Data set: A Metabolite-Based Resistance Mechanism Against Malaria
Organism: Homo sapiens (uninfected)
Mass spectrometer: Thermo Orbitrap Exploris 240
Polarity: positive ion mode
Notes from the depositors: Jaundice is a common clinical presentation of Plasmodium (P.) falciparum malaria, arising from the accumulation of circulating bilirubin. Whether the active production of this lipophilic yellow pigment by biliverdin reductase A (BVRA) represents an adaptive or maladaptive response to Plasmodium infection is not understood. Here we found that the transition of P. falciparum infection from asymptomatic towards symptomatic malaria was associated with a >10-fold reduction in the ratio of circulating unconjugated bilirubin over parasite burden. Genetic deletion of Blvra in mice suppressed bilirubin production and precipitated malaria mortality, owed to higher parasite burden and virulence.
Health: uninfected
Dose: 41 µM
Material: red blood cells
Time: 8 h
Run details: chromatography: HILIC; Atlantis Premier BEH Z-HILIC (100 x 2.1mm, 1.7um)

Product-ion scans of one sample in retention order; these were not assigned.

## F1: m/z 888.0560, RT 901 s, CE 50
(94.991,47%) (110.071,100%) (129.102,58%) (295.840,51%) (504.615,45%)

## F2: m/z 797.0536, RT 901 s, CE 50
(414.231,24%) (441.190,31%) (466.276,31%) (494.277,30%) (538.228,28%) (553.313,34%) (554.312,31%) (563.313,25%) (636.851,33%) (654.360,78%) (655.358,40%) (656.370,39%) (658.911,26%) (728.903,36%) (750.429,30%) (767.443,100%) (768.441,46%) (772.436,40%)

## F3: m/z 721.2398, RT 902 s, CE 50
(453.854,100%)

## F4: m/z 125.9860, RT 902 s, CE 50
(45.817,28%) (71.268,35%) (84.959,48%) (108.044,100%) (109.771,30%)

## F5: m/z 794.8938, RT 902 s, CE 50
(94.273,89%) (99.799,88%) (202.863,86%) (225.890,90%) (228.415,100%)

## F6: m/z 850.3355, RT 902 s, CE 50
(504.808,100%) (718.567,85%)

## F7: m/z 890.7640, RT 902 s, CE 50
(441.191,29%) (445.206,23%) (497.212,24%) (538.229,22%) (546.253,27%) (553.307,45%) (554.284,24%) (637.330,27%) (654.354,100%) (655.358,31%) (656.367,24%) (737.389,25%) (749.450,29%) (767.446,92%) (768.442,40%) (772.422,32%) (813.423,24%) (820.487,21%) (849.469,22%) (866.499,55%) (867.504,28%) (884.474,22%)

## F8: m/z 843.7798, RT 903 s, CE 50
(441.195,62%) (840.397,100%)

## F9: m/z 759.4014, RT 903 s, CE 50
(415.298,100%) (444.992,99%)

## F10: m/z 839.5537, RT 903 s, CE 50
(109.928,27%) (110.072,100%) (115.948,26%) (120.081,65%) (129.103,38%) (302.804,29%) (426.427,27%) (566.374,36%)

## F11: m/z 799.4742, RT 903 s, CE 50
(408.480,89%) (767.449,100%)

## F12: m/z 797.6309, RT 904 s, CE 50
(412.501,25%) (493.274,35%) (553.311,56%) (637.332,42%) (654.359,100%) (753.570,37%) (767.445,82%) (768.448,38%)

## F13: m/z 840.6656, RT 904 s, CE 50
(524.251,44%) (538.219,30%) (654.366,45%) (767.450,100%) (768.445,33%) (838.690,41%)

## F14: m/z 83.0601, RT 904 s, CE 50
(42.034,100%) (83.060,26%)

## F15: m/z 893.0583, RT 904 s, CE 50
(406.893,78%) (445.423,87%) (457.173,89%) (638.307,100%)

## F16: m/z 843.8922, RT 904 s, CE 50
(654.355,100%) (738.151,96%) (767.446,86%) (768.436,100%)

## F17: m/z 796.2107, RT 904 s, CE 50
(557.606,100%)

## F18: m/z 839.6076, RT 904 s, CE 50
(110.071,100%) (120.080,43%) (129.102,73%) (217.265,34%) (244.938,39%) (251.139,38%) (291.919,39%) (329.327,38%) (591.345,37%)

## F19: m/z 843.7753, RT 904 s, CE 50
(467.187,65%) (502.801,83%) (654.364,72%) (670.334,77%) (767.445,100%)

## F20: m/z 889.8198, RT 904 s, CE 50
(466.275,58%) (708.361,64%) (767.452,100%) (821.482,73%)

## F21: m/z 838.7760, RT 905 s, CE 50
(110.071,100%) (120.081,32%) (129.103,35%) (204.021,35%) (212.084,30%) (256.915,29%) (310.954,32%) (429.199,33%)

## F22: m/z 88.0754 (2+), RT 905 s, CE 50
(41.976,11%) (43.018,25%) (70.065,66%) (74.623,9%) (79.602,10%) (88.076,100%) (102.472,12%) (104.198,11%) (137.377,9%)

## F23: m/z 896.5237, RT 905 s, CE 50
(407.520,98%) (411.008,75%) (412.671,75%) (435.537,90%) (481.801,74%) (482.892,82%) (492.849,72%) (519.052,79%) (538.217,100%) (560.294,97%) (577.638,77%) (606.168,79%) (609.313,75%) (678.133,99%) (767.436,96%) (792.065,85%) (868.546,89%)

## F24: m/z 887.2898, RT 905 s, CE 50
(110.071,100%) (129.102,36%) (201.804,35%) (321.127,33%)

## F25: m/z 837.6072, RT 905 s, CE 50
(110.071,100%) (234.260,69%) (272.962,78%) (420.320,67%)

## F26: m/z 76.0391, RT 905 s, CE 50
(50.774,94%) (54.546,80%) (57.748,80%) (58.908,87%) (67.910,96%) (76.039,100%)

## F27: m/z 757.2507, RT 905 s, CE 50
(654.351,100%)

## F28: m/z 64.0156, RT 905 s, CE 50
(49.271,85%) (52.108,84%) (62.002,100%)

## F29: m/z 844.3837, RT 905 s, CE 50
(495.236,83%) (516.783,99%) (561.744,79%) (767.440,100%)

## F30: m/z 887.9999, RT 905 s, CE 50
(1628.094,77%) (2982.753,100%)

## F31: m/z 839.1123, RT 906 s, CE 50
(110.071,100%) (120.081,39%) (126.854,38%) (376.390,41%)

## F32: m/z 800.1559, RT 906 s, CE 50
(445.010,92%) (468.135,78%) (477.419,91%) (483.300,81%) (526.962,87%) (570.632,87%) (593.206,94%) (593.338,94%) (624.025,84%) (628.064,99%) (642.652,95%) (675.431,97%) (697.932,81%) (735.164,100%)

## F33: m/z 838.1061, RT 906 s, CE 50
(110.071,100%) (122.777,50%) (240.614,48%) (260.578,51%) (287.597,52%) (539.696,55%)

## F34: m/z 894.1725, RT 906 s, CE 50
(410.769,92%) (494.856,100%)

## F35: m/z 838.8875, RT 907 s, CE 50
(110.071,100%) (171.875,32%) (456.138,38%) (501.219,40%) (561.347,39%) (693.901,35%)

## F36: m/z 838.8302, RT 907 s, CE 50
(110.071,100%) (120.081,56%) (129.103,59%) (429.177,31%) (439.144,36%) (584.305,29%)

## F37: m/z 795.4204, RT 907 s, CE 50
(110.072,100%) (184.054,72%) (203.951,70%) (513.497,82%)

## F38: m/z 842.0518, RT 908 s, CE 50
(467.192,41%) (470.895,28%) (476.263,34%) (538.224,43%) (587.325,29%) (654.359,100%) (655.360,60%) (688.403,35%) (729.414,35%) (749.449,34%) (767.446,75%)

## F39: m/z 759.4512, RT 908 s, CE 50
(410.644,100%)

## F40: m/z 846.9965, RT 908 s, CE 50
(847.009,100%) (1921.669,82%)

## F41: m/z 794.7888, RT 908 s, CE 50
(114.585,57%) (228.424,100%) (307.118,53%) (337.556,52%) (427.474,53%) (644.027,65%)

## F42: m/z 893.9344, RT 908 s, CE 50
(407.782,95%) (767.445,100%)

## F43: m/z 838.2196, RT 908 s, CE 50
(407.399,100%)

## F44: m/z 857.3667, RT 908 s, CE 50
(418.163,100%)

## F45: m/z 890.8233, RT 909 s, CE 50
(400.164,25%) (441.195,21%) (445.209,28%) (467.188,24%) (524.248,28%) (553.309,48%) (637.333,27%) (654.360,100%) (655.362,34%) (749.443,23%) (767.438,97%) (768.446,49%) (772.424,38%) (772.926,29%) (773.423,21%) (775.435,22%) (811.433,20%) (813.417,21%) (820.486,39%) (864.464,21%) (866.510,46%) (867.510,21%)

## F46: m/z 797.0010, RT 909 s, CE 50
(400.165,24%) (431.169,24%) (441.198,27%) (466.275,40%) (467.190,28%) (524.248,25%) (553.309,56%) (636.847,33%) (637.336,42%) (654.362,100%) (749.437,32%) (767.447,65%) (772.426,45%) (772.904,29%) (791.466,40%) (794.214,33%)

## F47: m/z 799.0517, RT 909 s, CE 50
(446.011,94%) (719.054,93%) (767.446,100%)

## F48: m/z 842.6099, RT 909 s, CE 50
(572.934,77%) (654.353,100%) (767.449,86%)

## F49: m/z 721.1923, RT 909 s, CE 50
(522.307,81%) (670.918,100%)

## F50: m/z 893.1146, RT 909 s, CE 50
(654.350,85%) (772.422,100%) (856.472,47%) (880.479,66%) (885.575,49%)

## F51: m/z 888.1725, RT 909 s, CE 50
(110.071,100%) (129.103,47%) (583.175,47%) (592.105,45%)

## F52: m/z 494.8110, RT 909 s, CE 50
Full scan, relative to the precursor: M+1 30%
(63.745,83%) (91.605,81%) (94.245,94%) (101.890,87%) (104.669,100%) (107.705,84%) (112.517,73%) (363.789,93%)

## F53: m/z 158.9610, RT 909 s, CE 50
(40.397,58%) (40.534,49%) (42.867,55%) (48.813,61%) (52.706,60%) (55.934,100%) (71.729,66%) (94.681,74%) (114.972,79%) (131.118,70%)

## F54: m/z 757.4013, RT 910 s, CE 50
(553.313,55%) (654.357,100%) (667.356,45%)

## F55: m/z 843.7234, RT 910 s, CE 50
(762.544,100%)

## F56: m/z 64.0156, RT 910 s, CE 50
(55.154,100%) (61.147,77%)

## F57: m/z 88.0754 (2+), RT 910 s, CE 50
(43.018,23%) (43.080,10%) (54.653,10%) (62.527,9%) (70.065,64%) (75.049,10%) (76.599,11%) (88.076,100%) (94.597,15%) (94.859,9%) (104.044,9%)

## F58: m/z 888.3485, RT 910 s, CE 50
(110.071,100%) (136.075,34%) (418.878,28%) (756.817,36%)

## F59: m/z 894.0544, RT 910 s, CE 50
(406.544,84%) (511.638,85%) (592.327,81%) (717.339,100%)

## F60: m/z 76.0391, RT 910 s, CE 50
(40.609,89%) (41.044,87%) (43.729,96%) (44.054,83%) (45.011,100%) (46.355,91%) (47.847,92%) (48.121,93%) (48.951,83%) (48.964,89%) (49.017,89%) (49.844,83%) (50.464,92%) (51.526,85%) (52.679,84%) (52.758,84%) (53.731,83%) (59.920,90%) (62.540,94%) (63.302,86%) (63.716,91%) (64.490,87%)

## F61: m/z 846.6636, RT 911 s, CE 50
(410.364,75%) (435.207,86%) (487.470,87%) (490.157,81%) (517.793,94%) (534.476,83%) (548.569,93%) (579.587,95%) (594.965,90%) (602.962,100%) (629.765,73%) (656.745,94%) (661.820,82%) (673.405,95%) (726.746,81%) (731.333,85%) (775.648,76%) (799.452,98%) (813.407,90%) (840.683,90%) (840.897,90%) (841.831,86%)

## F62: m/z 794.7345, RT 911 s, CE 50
(94.909,44%) (110.071,100%) (166.927,44%) (428.260,54%)

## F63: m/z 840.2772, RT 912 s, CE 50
(434.368,100%)
